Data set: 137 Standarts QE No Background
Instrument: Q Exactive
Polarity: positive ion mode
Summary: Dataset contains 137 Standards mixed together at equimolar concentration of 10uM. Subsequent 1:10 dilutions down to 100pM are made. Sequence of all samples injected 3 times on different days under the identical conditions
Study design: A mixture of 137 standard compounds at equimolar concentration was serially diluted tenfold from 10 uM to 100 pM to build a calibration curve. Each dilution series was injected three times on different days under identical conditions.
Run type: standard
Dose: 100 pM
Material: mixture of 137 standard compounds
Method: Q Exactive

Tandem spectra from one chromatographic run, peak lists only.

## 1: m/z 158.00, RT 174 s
78.9978   10
85.9919   1
97.0081   23
102.0921   7
106.9923   93
125.0027   100
158.0029   6

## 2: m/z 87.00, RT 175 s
85.0075   100

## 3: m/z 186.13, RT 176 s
75.0266   18
77.0059   4
79.0215   19
86.8795   3
93.0371   25
95.0166   5
107.0527   5
107.0855   4
127.0941   8
130.8769   4
145.1042   30
151.0739   3
163.1147   100
181.1266   5

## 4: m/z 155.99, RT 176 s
84.9602   37
132.9788   100

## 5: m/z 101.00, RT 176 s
78.9655   2
82.0117   9
83.0497   100
83.0862   3
89.0024   16
98.0076   9
101.0036   8

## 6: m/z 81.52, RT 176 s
79.0185   100
79.0548   62

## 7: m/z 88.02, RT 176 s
76.9985   33
85.0076   6
86.0037   100
88.0222   11

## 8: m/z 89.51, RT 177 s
77.9994   25
87.0046   100

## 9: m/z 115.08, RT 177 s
76.1042   5
87.0446   4
89.9504   4
91.9485   4
97.0295   4
97.0653   100

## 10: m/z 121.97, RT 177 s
80.9457   79
98.9560   19
116.9665   100
121.9663   2

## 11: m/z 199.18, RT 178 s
83.0861   9
100.0761   63
111.1172   58
193.9469   13
199.1808   100

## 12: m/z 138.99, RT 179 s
77.9197   1
79.0218   2
79.9494   26
81.0705   1
83.0496   5
84.9606   1
93.0703   4
95.0494   1
95.0861   3
97.0289   1
97.0650   2
97.9598   11
111.0442   1
114.9713   2
115.9703   100
116.9721   8
121.0286   24
121.1014   2

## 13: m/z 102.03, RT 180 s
78.9978   13
79.0184   100
84.0532   11
88.0006   7
88.0238   34
91.0019   8
97.0080   50

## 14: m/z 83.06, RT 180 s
80.0350   52
83.0609   100

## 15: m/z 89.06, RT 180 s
77.9993   23
86.0038   1
87.0046   100

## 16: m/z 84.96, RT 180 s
84.9603   100
85.0289   16
85.0515   2
85.0652   12

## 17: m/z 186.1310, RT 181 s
75.0267   23
77.0058   5
79.0216   15
89.0414   2
93.0371   24
95.0164   5
104.9621   3
107.0528   6
113.9640   3
121.0679   4
127.0940   4
140.9309   3
145.1047   26
154.1225   3
162.9071   4
163.1147   100

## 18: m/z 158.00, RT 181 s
78.9976   8
84.9440   1
97.0080   24
102.0918   7
106.9922   77
125.0026   100
148.8700   1
158.0028   5

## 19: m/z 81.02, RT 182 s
79.0185   3
79.0548   11
81.0176   100

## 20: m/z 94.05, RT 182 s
80.0349   82
80.9456   26
82.0145   100
90.0722   11

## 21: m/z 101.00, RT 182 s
77.9967   2
82.0119   2
83.0497   100
83.0865   2
87.0020   2
89.0025   12
98.0077   2
101.0037   4

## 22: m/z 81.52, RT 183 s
79.0184   100
79.0548   63

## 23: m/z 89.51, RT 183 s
75.4967   4
77.9994   22
87.0046   100
87.5061   3

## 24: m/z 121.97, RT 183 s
80.9456   77
98.9560   19
116.9664   100
121.9664   2

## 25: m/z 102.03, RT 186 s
78.9977   7
79.0184   100
84.0531   5
88.0005   7
88.0237   26
97.0082   24

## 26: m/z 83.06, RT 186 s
80.0351   47
83.0609   100

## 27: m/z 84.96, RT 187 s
84.9603   100
85.0290   12
85.0515   1
85.0654   8

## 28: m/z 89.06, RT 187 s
77.9994   25
87.0046   100

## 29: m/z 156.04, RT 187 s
82.0515   5
84.9603   6
130.0633   9
132.9789   28
156.0422   100

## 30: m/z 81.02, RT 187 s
79.0185   4
79.0548   15
81.0176   100

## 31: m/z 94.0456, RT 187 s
80.0351   100
80.9457   32
82.0148   68
91.0013   26
92.0002   28

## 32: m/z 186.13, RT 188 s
75.0266   26
77.0059   3
79.0216   25
84.9604   4
89.0422   2
93.0371   28
95.0164   11
107.0527   4
127.0941   12
145.1043   41
163.1146   100

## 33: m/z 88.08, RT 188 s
76.9985   38
77.9888   5
84.0836   6
85.0072   8
86.0042   94
86.0072   26
88.0762   100

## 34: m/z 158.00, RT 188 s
78.9977   13
97.0081   23
102.0917   10
106.9923   76
125.0027   100
146.8599   2
158.0029   3

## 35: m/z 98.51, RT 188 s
77.9994   17
79.0547   3
80.9454   8
81.0705   12
87.0046   100
90.9482   9
96.0098   10

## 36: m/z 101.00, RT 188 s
77.9966   2
83.0497   100
83.0860   3
84.0894   2
87.0022   3
89.0025   16
98.0080   3
101.0034   5

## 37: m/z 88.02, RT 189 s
76.9989   53
78.0792   10
85.0072   14
86.0041   100
88.0222   43

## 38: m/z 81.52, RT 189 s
79.0185   100
79.0549   61

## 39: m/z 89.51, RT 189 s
77.9994   24
87.0046   100

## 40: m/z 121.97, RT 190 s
80.9456   73
98.9560   21
116.9664   100
121.9663   1

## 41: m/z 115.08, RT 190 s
79.0547   4
97.0652   100

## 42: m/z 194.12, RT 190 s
82.9336   3
135.0441   23
136.1122   4
141.9703   28
142.9787   9
152.9619   2
156.9568   2
158.9706   2
170.9730   42
170.9953   2
180.0204   2
194.1172   100

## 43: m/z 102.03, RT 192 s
78.9977   4
79.0185   100
84.0529   6
88.0236   27
97.0079   22

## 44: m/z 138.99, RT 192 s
79.0218   3
79.9495   27
81.0703   2
83.0497   2
84.9602   3
93.0703   10
95.0495   3
95.0858   3
97.0649   3
97.9597   12
111.0441   3
111.0809   2
114.9710   3
115.9703   100
116.9719   10
121.0285   26
121.0650   2
121.1014   2

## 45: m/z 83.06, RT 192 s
80.0350   10
83.0608   100

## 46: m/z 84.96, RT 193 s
84.9602   100
85.0290   13
85.0514   2
85.0654   8

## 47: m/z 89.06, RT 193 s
77.9993   25
86.0039   1
87.0045   100
89.0602   1

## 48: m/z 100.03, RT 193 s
76.9988   32
79.0219   4
80.0577   2
82.0738   5
83.0861   52
86.0041   100
88.0047   25
89.0024   17
95.0092   22
97.0099   10
98.0076   4

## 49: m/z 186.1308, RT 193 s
75.0267   22
77.0060   5
79.0214   20
89.0421   3
91.0842   2
93.0370   25
95.0163   17
107.0525   9
127.0937   11
130.1231   2
135.0835   2
145.1042   27
154.8362   2
162.9069   3
163.1147   100
181.1261   5

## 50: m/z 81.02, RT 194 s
79.0185   4
79.0547   11
81.0176   100

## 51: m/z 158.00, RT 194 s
78.9976   11
97.0079   22
102.0916   16
106.9923   95
125.0026   100
158.0028   4
